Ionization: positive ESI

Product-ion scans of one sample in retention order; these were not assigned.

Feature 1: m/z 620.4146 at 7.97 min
  245.9364[17]
  287.9485[16]
  393.9716[14]
  413.9799[12]
  455.9853[21]
  475.9947[13]
  477.9876[15]
  540.0056[43]
  558.0199[17]
  620.4109[100]

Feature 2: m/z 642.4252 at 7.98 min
  87.0434[1]
  89.0584[2]
  133.0851[2]
  177.1113[3]
  199.1257[2]
  484.2824[1]
  631.4293[1]
  639.9444[5]
  640.4453[2]
  642.4244[100]

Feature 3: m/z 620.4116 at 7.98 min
  247.9313[7]
  287.9480[8]
  393.9720[6]
  413.9787[7]
  455.9861[5]
  475.9934[9]
  477.9899[9]
  540.0073[20]
  558.0148[7]
  620.4110[100]

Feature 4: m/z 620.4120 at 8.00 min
  245.9360[5]
  287.9455[4]
  289.9420[4]
  331.9518[3]
  393.9680[5]
  475.9916[5]
  477.9952[5]
  540.0077[12]
  558.0163[4]
  620.4111[100]

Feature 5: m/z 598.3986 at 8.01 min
  89.0584[2]
  133.0868[4]
  177.1100[4]
  199.1238[1]
  587.4143[2]
  587.9083[2]
  588.4113[1]
  595.9249[4]
  596.4229[3]
  598.3976[100]

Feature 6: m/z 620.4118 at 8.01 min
  245.9381[10]
  329.9600[8]
  331.9547[8]
  393.9724[8]
  455.9883[8]
  475.9962[10]
  477.9875[12]
  540.0072[28]
  558.0137[9]
  620.4116[100]

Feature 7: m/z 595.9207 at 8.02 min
  89.0570[79]
  133.0851[60]
  177.1122[100]
  199.1262[40]
  221.1409[50]
  232.1242[53]
  461.2649[48]
  587.4167[44]
  587.9233[69]
  595.9152[82]

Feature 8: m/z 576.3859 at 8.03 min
  85.1009[1]
  89.0606[2]
  133.0839[2]
  155.0984[1]
  177.1082[2]
  221.1385[3]
  565.3925[2]
  573.9076[2]
  574.4151[2]
  576.3847[100]

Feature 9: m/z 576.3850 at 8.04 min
  89.0585[2]
  133.0858[3]
  177.1142[2]
  336.2565[1]
  439.7560[2]
  440.2539[1]
  565.3879[2]
  565.8949[2]
  574.4122[3]
  576.3856[100]

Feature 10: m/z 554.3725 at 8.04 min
  89.0600[2]
  102.0670[3]
  133.0867[4]
  155.0987[2]
  168.1091[1]
  177.1136[6]
  221.1372[2]
  243.1541[1]
  551.8929[1]
  554.3718[100]

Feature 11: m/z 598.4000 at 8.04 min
  85.1019[1]
  117.0904[2]
  133.0847[2]
  177.1134[2]
  461.2690[1]
  587.4053[2]
  587.8982[1]
  595.9231[2]
  596.4226[2]
  598.3987[100]

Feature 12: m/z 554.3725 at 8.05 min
  89.0606[2]
  133.0852[4]
  166.0924[1]
  177.1100[2]
  188.1024[2]
  199.1304[1]
  543.3840[2]
  551.8864[2]
  552.3934[2]
  554.3718[100]

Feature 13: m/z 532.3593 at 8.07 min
  89.0587[1]
  133.0835[4]
  155.1034[1]
  177.1109[4]
  188.1052[2]
  199.1268[1]
  380.7869[1]
  521.8714[1]
  530.3855[1]
  532.3592[100]

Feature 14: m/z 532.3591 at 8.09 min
  133.0869[5]
  166.1102[2]
  184.8951[2]
  185.8322[5]
  221.1381[4]
  395.2256[1]
  521.8701[1]
  530.0720[1]
  530.3813[2]
  532.3582[100]

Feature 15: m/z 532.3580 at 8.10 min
  133.0840[6]
  177.1117[1]
  232.1344[2]
  349.1852[2]
  395.2247[1]
  469.2228[1]
  521.3704[2]
  521.8605[2]
  522.3950[2]
  532.3578[100]

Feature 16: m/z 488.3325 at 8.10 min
  89.0608[9]
  124.0773[4]
  133.0800[6]
  134.0864[5]
  155.0952[3]
  163.0043[3]
  177.1160[6]
  221.1409[5]
  255.1465[4]
  488.3292[100]

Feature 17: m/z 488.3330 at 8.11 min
  80.0541[2]
  89.0605[8]
  102.0692[2]
  134.0787[2]
  166.0924[3]
  168.1157[3]
  212.9281[2]
  283.1926[2]
  477.8316[3]
  488.3327[100]

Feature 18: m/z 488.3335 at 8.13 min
  89.0586[2]
  133.0840[4]
  144.0736[2]
  155.1027[3]
  176.9769[2]
  177.1126[9]
  188.1015[2]
  276.1588[2]
  455.3381[4]
  488.3316[100]

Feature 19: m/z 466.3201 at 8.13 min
  89.0606[10]
  133.0848[15]
  155.0941[6]
  177.1162[16]
  210.1215[4]
  221.1310[5]
  254.1412[5]
  289.1615[6]
  368.3179[6]
  466.3206[100]

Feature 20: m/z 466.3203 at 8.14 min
  89.0722[4]
  98.1046[7]
  133.0796[7]
  155.0994[4]
  177.1202[5]
  221.1371[4]
  262.9304[4]
  310.2848[5]
  458.3228[5]
  466.3198[100]

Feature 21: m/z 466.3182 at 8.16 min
  89.0584[4]
  130.0872[4]
  133.0845[3]
  151.0924[5]
  176.9780[5]
  177.1170[10]
  270.8687[4]
  296.0759[5]
  417.3801[3]
  466.3210[100]

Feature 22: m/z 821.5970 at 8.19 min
  85.0641[2]
  177.1214[2]
  385.2022[2]
  466.3086[2]
  577.0721[2]
  675.3679[2]
  818.5231[2]
  818.9691[2]
  819.5364[2]
  821.5980[100]

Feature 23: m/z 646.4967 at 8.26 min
  231.1977[8]
  250.1115[7]
  310.9710[6]
  406.0890[9]
  432.8710[6]
  467.3132[7]
  513.3157[10]
  643.4932[10]
  644.0116[16]
  646.4921[100]

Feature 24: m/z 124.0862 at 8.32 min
  123.0938[20]
  124.0350[3]
  124.0868[100]

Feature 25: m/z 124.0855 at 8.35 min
  106.0628[2]
  124.0863[100]

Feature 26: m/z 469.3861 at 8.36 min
  209.0784[5]
  217.1069[5]
  267.0774[4]
  286.8104[5]
  307.2549[5]
  320.7988[4]
  333.0092[5]
  336.9635[5]
  467.3719[4]
  469.3886[100]

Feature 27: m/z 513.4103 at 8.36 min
  101.0698[3]
  222.1534[3]
  233.1109[3]
  285.1698[3]
  293.2186[3]
  322.3557[3]
  344.8723[3]
  349.2126[3]
  350.2063[3]
  513.4155[100]

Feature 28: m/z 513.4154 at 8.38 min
  113.0181[6]
  200.9785[6]
  253.0933[7]
  282.2530[6]
  321.2772[6]
  371.8171[9]
  452.3285[6]
  486.7303[6]
  511.4651[6]
  513.4117[100]

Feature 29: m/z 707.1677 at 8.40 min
  173.0380[4]
  175.1284[5]
  227.2021[5]
  300.0686[5]
  347.3147[4]
  361.2941[5]
  373.0956[5]
  374.0903[5]
  433.0410[4]
  707.1693[100]

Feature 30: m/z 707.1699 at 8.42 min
  100.0423[7]
  133.0892[5]
  151.0296[5]
  360.0481[9]
  373.0965[10]
  522.1248[5]
  533.3265[5]
  622.0263[4]
  663.0489[6]
  707.1678[100]

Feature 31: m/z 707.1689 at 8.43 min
  185.8872[7]
  200.8599[8]
  225.0509[10]
  299.0552[7]
  359.0133[6]
  364.1900[6]
  373.1017[12]
  505.4024[7]
  705.4822[12]
  707.1685[100]

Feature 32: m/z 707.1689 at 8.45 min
  97.1041[12]
  227.0389[12]
  305.1644[13]
  355.0698[17]
  373.1021[12]
  404.9031[16]
  589.2798[13]
  625.4755[12]
  703.4161[15]
  707.1693[100]

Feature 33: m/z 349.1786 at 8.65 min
  186.8913[48]
  205.0311[64]
  288.1133[43]
  289.1049[43]
  296.1839[45]
  304.2608[41]
  331.0089[59]
  347.1705[100]

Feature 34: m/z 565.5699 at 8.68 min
  281.2955[15]
  282.2815[45]
  283.2881[17]
  284.8174[9]
  299.3063[22]
  309.3267[22]
  310.3103[87]
  312.3145[15]
  327.3312[18]
  565.5683[100]

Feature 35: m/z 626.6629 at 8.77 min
  190.8989[14]
  245.9416[15]
  477.0020[6]
  477.9945[6]
  540.0054[6]
  541.0099[11]
  560.0381[6]
  623.0323[100]
  624.0331[57]
  625.0420[7]

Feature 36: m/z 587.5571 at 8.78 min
  248.8560[11]
  264.1461[4]
  285.0003[5]
  328.1136[4]
  372.8223[5]
  397.3482[6]
  420.7873[5]
  475.9763[6]
  531.2442[5]
  587.5496[100]

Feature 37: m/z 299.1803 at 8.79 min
  89.0658[7]
  95.0823[9]
  135.0659[6]
  135.1167[6]
  162.9056[6]
  202.9000[7]
  253.1791[24]
  255.1384[7]
  297.1880[7]
  299.1818[100]

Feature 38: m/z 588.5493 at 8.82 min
  81.0304[8]
  130.1566[8]
  208.9180[9]
  250.9022[9]
  285.7988[9]
  412.4193[7]
  451.2429[9]
  557.9352[7]
  581.4998[7]
  588.5507[100]

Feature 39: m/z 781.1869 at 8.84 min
  233.1723[7]
  275.8786[6]
  279.7445[6]
  284.8152[9]
  371.0999[10]
  372.1006[7]
  373.0965[14]
  767.6185[8]
  778.2141[6]
  781.1860[100]

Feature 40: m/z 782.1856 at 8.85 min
  125.0894[9]
  179.0622[8]
  223.0811[7]
  224.0564[8]
  233.9168[8]
  259.0359[8]
  447.1069[10]
  448.1087[8]
  482.7867[9]
  782.1927[100]

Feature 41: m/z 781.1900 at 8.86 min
  181.9499[7]
  209.0770[6]
  295.1086[6]
  299.0617[7]
  355.0717[12]
  371.0877[7]
  372.1122[6]
  373.0991[7]
  472.3221[8]
  781.1872[100]

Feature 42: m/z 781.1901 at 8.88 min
  206.8754[9]
  293.8887[17]
  373.1067[9]
  443.8016[8]
  445.0983[8]
  445.9672[9]
  448.8680[9]
  504.0881[9]
  538.9262[8]
  781.1878[100]

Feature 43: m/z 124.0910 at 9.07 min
  106.0818[1]
  124.0872[100]

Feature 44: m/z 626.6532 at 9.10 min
  190.9022[16]
  191.9052[6]
  247.9313[6]
  331.9579[7]
  416.9761[6]
  456.9881[6]
  541.0051[9]
  622.9690[6]
  623.0324[100]
  624.0305[44]

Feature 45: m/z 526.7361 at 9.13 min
  116.0691[8]
  157.0771[8]
  185.0453[8]
  190.9026[100]
  195.1469[12]
  208.9143[20]
  283.1166[11]
  309.9308[11]
  415.0276[8]
  525.0388[9]

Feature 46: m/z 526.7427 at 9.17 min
  155.1553[8]
  188.9086[14]
  190.9009[100]
  208.9164[15]
  210.9167[8]
  265.9920[8]
  367.6631[9]
  446.7185[10]
  459.0767[8]
  491.3731[9]

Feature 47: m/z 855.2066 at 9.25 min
  224.0605[11]
  261.1372[14]
  299.0567[17]
  309.9073[11]
  351.3600[14]
  357.0675[12]
  371.1065[13]
  600.1701[12]
  840.2997[11]
  855.2033[100]

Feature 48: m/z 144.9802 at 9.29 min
  115.9626[5]
  121.9656[100]
  131.9632[10]
  144.9834[13]

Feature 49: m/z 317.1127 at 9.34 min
  80.9336[32]
  80.9469[100]
  148.9313[27]
  174.0872[25]
  190.8946[23]
  203.0483[35]
  249.1153[25]
  315.1091[26]
  315.1367[69]
  315.1867[47]

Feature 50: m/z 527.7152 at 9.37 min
  181.0643[14]
  190.9030[100]
  192.8942[13]
  206.9178[9]
  209.9116[16]
  261.9357[8]
  327.2014[8]
  343.1735[9]
  358.2318[10]
  363.0672[11]

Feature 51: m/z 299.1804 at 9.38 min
  135.0811[5]
  153.0917[8]
  163.0395[7]
  184.8899[11]
  228.1648[7]
  233.0901[5]
  255.1925[5]
  297.1186[5]
  297.1510[5]
  299.1842[100]

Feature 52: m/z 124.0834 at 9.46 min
  83.0606[3]
  124.0861[100]

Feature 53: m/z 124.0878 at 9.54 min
  107.0618[2]
  109.0691[1]
  124.0866[100]

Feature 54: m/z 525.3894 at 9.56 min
  166.1971[15]
  188.9074[12]
  190.9022[100]
  208.9053[15]
  223.9407[8]
  252.0953[9]
  270.9352[8]
  466.9052[9]
  522.6004[8]
  525.3928[37]

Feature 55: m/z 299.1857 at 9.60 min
  130.9890[5]
  138.0889[7]
  175.1032[5]
  254.1855[8]
  258.1309[5]
  258.8799[5]
  279.2268[7]
  283.1660[11]
  297.2341[6]
  299.1816[100]

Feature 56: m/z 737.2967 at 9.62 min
  169.0819[8]
  184.8921[7]
  190.9099[7]
  204.9847[13]
  231.1349[7]
  457.2445[8]
  526.3307[6]
  569.3777[100]
  570.3929[32]
  571.3812[7]

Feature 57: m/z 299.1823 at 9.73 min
  89.0512[6]
  106.0536[7]
  117.9206[7]
  184.8979[14]
  240.0661[9]
  253.1732[9]
  255.1218[6]
  278.9599[7]
  297.2456[6]
  299.1842[100]

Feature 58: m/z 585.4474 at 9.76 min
  80.9477[10]
  82.9473[8]
  117.9590[7]
  151.1493[11]
  251.1247[10]
  418.1831[7]
  421.0169[8]
  539.9157[10]
  583.0510[11]
  585.4468[100]

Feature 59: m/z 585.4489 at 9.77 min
  80.9484[8]
  208.9148[4]
  248.8608[10]
  297.8606[5]
  331.0842[4]
  333.9152[4]
  361.2291[4]
  416.7757[5]
  482.0890[5]
  585.4525[100]

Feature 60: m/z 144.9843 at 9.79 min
  74.9375[3]
  116.9730[3]
  121.9403[4]
  121.9655[100]
  122.9696[3]
  131.9611[11]
  132.9658[6]
  141.9743[4]
  143.0734[3]
  144.9832[14]

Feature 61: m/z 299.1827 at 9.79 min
  83.0292[10]
  90.9773[8]
  172.0767[5]
  184.8826[11]
  252.8672[6]
  255.1666[6]
  265.1023[5]
  283.1670[7]
  299.1840[100]

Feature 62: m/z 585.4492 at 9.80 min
  82.9354[2]
  190.9016[4]
  248.8614[6]
  302.1776[2]
  421.1755[3]
  521.3074[3]
  530.4186[3]
  543.3520[2]
  583.0070[3]
  585.4505[100]

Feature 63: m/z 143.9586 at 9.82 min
  98.0911[3]
  103.9565[5]
  114.9575[4]
  116.9731[4]
  121.9654[100]
  123.9630[4]
  131.9619[17]

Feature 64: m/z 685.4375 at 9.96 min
  80.9451[15]
  185.0342[8]
  190.9039[10]
  216.9232[9]
  271.0401[8]
  457.1814[8]
  470.0171[7]
  614.9935[7]
  683.4706[8]
  685.4392[100]

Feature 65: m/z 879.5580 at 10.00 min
  203.0756[7]
  217.1055[100]
  218.1059[14]
  219.1116[11]
  446.7973[7]
  544.6754[7]
  575.1783[7]
  685.4407[7]
  711.0506[7]
  838.7598[10]

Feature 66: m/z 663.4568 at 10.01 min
  327.0816[29]
  383.1429[38]
  439.2044[21]
  495.2749[35]
  496.2644[15]
  551.3248[35]
  552.3278[13]
  607.3933[59]
  608.4118[13]
  663.4579[100]

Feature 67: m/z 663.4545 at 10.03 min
  251.0439[8]
  327.0785[21]
  383.1425[26]
  439.2030[18]
  495.2680[36]
  496.2632[17]
  551.3337[39]
  607.3942[35]
  608.3934[13]
  663.4574[100]

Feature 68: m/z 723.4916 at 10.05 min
  383.1412[2]
  495.2667[7]
  551.3279[8]
  552.3318[3]
  607.3867[5]
  663.4529[13]
  664.4543[4]
  685.4352[100]
  686.4419[29]
  687.4447[3]

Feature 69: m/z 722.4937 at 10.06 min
  383.1394[6]
  439.2112[5]
  495.2636[5]
  551.3330[10]
  552.3389[4]
  607.3957[5]
  608.3929[4]
  663.4567[14]
  685.4381[100]
  686.4423[29]

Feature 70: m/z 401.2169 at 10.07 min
  191.8998[14]
  352.6813[73]
  353.6694[11]
  354.9806[10]
  358.9918[10]
  367.9969[10]
  369.0010[14]
  378.0027[25]
  389.7148[17]
  399.3096[100]

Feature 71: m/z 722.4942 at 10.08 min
  217.1016[3]
  439.2019[5]
  495.2684[6]
  551.3353[10]
  552.3309[4]
  607.3979[10]
  663.4601[10]
  664.4669[4]
  685.4340[100]
  686.4321[28]

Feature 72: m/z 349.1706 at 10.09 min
  80.9479[81]
  82.9446[81]
  181.1293[85]
  195.0975[92]
  218.1070[85]
  236.9253[92]
  246.0170[100]
  291.1603[73]
  347.1644[81]
  347.1967[92]

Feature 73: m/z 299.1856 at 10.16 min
  89.0573[6]
  90.9800[11]
  188.0224[6]
  253.1775[8]
  272.1714[5]
  283.1798[15]
  297.1417[6]
  297.1714[6]
  297.2087[6]
  299.1850[100]

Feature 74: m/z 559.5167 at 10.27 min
  116.9706[2]
  222.9766[2]
  251.0068[2]
  297.0800[2]
  307.1527[4]
  325.0264[3]
  396.1375[2]
  412.9138[2]
  443.8579[2]
  559.5202[100]

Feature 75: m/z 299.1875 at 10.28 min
  85.9976[5]
  87.0391[6]
  138.1361[4]
  162.9978[6]
  178.0986[4]
  195.1206[4]
  253.1827[13]
  282.2910[6]
  299.1855[100]

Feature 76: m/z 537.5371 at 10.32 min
  281.2954[29]
  282.2765[100]
  282.3123[9]
  283.2845[36]
  299.3045[21]
  300.3110[9]
  302.8185[7]
  398.9972[6]
  489.8109[7]
  537.5398[90]

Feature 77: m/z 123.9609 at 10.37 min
  92.9507[81]
  94.0637[84]
  115.9623[65]
  123.9631[100]

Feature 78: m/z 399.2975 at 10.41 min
  101.0819[30]
  115.9651[32]
  162.0009[42]
  166.0621[29]
  207.1316[32]
  246.9816[35]
  265.9850[35]
  358.9246[35]
  367.9965[100]
  397.2039[47]

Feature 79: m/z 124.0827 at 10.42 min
  83.0656[1]
  84.0511[1]
  124.0864[100]
